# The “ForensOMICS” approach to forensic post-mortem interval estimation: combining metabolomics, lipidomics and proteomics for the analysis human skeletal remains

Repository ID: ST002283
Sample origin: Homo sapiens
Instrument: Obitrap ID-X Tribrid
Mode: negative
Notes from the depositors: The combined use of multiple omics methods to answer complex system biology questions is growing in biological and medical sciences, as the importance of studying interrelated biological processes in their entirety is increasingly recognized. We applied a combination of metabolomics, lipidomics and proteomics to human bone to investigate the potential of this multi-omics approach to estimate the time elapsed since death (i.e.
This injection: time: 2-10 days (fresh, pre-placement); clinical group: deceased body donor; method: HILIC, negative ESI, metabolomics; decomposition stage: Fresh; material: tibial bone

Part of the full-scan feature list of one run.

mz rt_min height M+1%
735.564 6.28 5.2e4 -
1059.728 6.28 4.8e4 -
1034.714 6.28 3.7e4 -
765.549 6.29 5.5e4 79
706.597 6.30 1.1e5 55
752.574 6.30 7.5e4 -
833.648 6.30 6.7e4 -
814.610 6.30 6.7e4 -
908.651 6.31 1.0e5 -
643.469 6.32 5.7e4 36
696.568 6.32 4.0e4 -
923.640 6.32 3.8e4 -
767.565 6.33 1.4e5 47
813.606 6.33 1.1e5 -
827.599 6.33 4.8e4 -
901.639 6.34 4.8e4 -
674.503 6.34 3.8e4 -
1015.725 6.35 1.2e5 -
856.620 6.35 9.7e4 -
1017.728 6.35 5.2e4 -
973.696 6.36 2.3e5 63
839.622 6.36 1.9e5 49
832.635 6.36 1.1e5 -
727.534 6.36 1.0e5 47
519.476 6.36 7.5e4 49
795.505 6.36 7.4e4 61
1089.703 6.36 5.5e4 78
805.583 6.36 5.3e4 -
786.527 6.36 4.3e4 -
842.600 6.36 3.9e4 -
1060.733 6.36 3.8e4 -
781.580 6.37 2.0e5 54
978.691 6.37 2.0e5 -
749.515 6.37 4.2e4 -
650.367 6.37 4.1e4 -
793.490 6.37 4.1e4 -
566.477 6.37 3.9e4 -
823.590 6.38 1.3e5 -
974.599 6.38 1.2e5 45
670.488 6.38 9.2e4 -
